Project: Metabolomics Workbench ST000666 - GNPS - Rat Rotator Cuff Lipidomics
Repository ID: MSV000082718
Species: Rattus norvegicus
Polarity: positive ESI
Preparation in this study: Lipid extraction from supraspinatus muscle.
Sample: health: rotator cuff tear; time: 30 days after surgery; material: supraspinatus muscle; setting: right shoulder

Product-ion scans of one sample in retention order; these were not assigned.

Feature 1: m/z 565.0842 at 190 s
mass = [161.0311, 195.0349, 268.9478, 269.0026, 310.2718, 310.9969, 327.2247, 329.0081, 353.0471, 367.2821, 371.0542, 387.3013, 427.2914, 427.3135, 499.3418, 499.3632, 517.2555, 539.2341, 539.3511];
ab = [2, 30, 3, 2, 2, 6, 3, 11, 3, 7, 100, 10, 3, 2, 2, 3, 9, 3, 54];

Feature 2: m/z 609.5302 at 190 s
mass = [59.0634, 195.0343, 268.9525, 268.9995, 295.0008, 310.9988, 329.0089, 353.0370, 353.0470, 367.2782, 371.0561, 383.3266, 387.3000, 409.2923, 415.2084, 499.3591, 517.2561, 539.3530, 565.0633, 565.0904, 565.3663, 609.5342];
ab = [2, 32, 3, 2, 3, 7, 14, 2, 2, 3, 100, 2, 3, 4, 4, 5, 3, 34, 3, 3, 3, 12];

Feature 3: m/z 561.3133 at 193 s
mass = [217.0173, 309.2092, 323.2252, 327.2212, 341.2372, 345.2318, 367.2804, 369.2703, 383.2469, 443.2682, 443.3371, 501.2809, 519.2862, 561.3120];
ab = [100, 23, 5, 63, 15, 5, 9, 4, 12, 82, 3, 4, 6, 22];

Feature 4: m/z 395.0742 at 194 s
mass = [98.9434, 140.9824, 149.0218, 159.0022, 195.0362, 201.0441, 219.0550, 312.0187, 335.0266, 395.0703];
ab = [3, 7, 5, 10, 5, 100, 55, 5, 14, 35];

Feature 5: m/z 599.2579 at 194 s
mass = [195.0367, 201.0437, 217.0188, 219.0533, 269.0024, 270.0061, 314.9865, 315.0068, 336.2256, 395.0768, 395.2113, 395.2576, 395.2792, 502.3339, 539.2367, 541.2446, 557.2527, 599.2578];
ab = [4, 24, 2, 41, 3, 4, 23, 3, 2, 28, 4, 3, 4, 2, 100, 2, 6, 37];

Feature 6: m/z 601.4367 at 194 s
mass = [59.0630, 149.0754, 219.0518, 314.9870, 332.9969, 336.2927, 395.0735, 413.3208, 481.2170, 499.2310, 525.2173, 525.3726, 539.2382, 541.2376, 543.3829, 599.2609, 599.3043, 599.5245, 601.4363];
ab = [12, 1, 1, 2, 1, 3, 1, 27, 2, 1, 1, 10, 11, 2, 10, 4, 1, 1, 100];

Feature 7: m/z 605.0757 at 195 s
mass = [217.0179, 336.2902, 411.0473, 413.3202, 481.2177, 525.3757, 539.2424, 541.2325, 543.3812, 587.0526, 601.4362, 605.0679];
ab = [27, 3, 19, 30, 2, 14, 5, 3, 10, 2, 100, 3];

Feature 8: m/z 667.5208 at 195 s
mass = [217.0173, 309.2126, 323.2259, 327.2210, 336.2939, 341.2372, 345.2450, 383.2453, 411.0468, 413.3209, 429.0462, 525.3705, 539.2438, 541.2369, 543.3890, 545.2474, 547.3241, 581.2697, 587.0533, 601.4382, 605.0603, 605.0918, 605.2748, 607.4853, 667.5209];
ab = [48, 14, 3, 15, 3, 4, 2, 4, 50, 21, 7, 9, 3, 5, 10, 2, 6, 2, 3, 100, 6, 2, 2, 2, 100];

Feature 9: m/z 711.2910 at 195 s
mass = [146.8731, 217.0177, 232.9835, 250.9941, 269.0005, 309.2109, 323.2286, 324.9061, 324.9221, 327.2204, 341.2335, 342.9182, 345.2350, 360.9256, 367.2614, 367.2878, 369.2654, 383.2487, 411.0462, 413.3192, 427.0133, 445.0241, 463.0290, 525.3718, 541.2429, 543.3853, 587.0493, 601.4382, 605.1893, 651.1453, 667.3281, 667.4582, 667.5242, 667.6083, 711.2859];
ab = [2, 5, 3, 2, 2, 5, 2, 5, 2, 10, 3, 5, 3, 4, 1, 2, 1, 3, 11, 4, 58, 70, 2, 4, 2, 3, 2, 30, 2, 2, 2, 2, 65, 2, 100];

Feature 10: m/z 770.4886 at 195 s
mass = [184.0726, 269.0055, 309.2125, 324.9043, 327.2167, 342.9185, 360.9282, 411.0463, 427.0114, 445.0228, 459.0305, 487.0694, 525.3705, 601.4371, 629.4869, 667.5244, 711.2244, 711.2849, 711.4832, 712.2936];
ab = [4, 5, 3, 2, 3, 8, 5, 3, 33, 94, 3, 4, 4, 11, 3, 30, 2, 100, 10, 5];

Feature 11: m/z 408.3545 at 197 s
mass = [59.0631, 165.1269, 179.1443, 195.0413, 236.1659, 249.1837, 250.1771, 250.9923, 269.0084, 299.2702, 305.2778, 311.0104, 311.0542, 315.2906, 317.2823, 332.2980, 333.2795, 334.2190, 334.3111, 350.3070, 391.3556];
ab = [14, 3, 5, 3, 5, 5, 3, 2, 10, 5, 2, 4, 2, 4, 9, 5, 100, 2, 19, 71, 2];

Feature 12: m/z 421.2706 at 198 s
mass = [59.0626, 169.0257, 217.0173, 275.0015, 333.2784, 411.0477, 411.3292];
ab = [3, 11, 100, 2, 3, 22, 2];
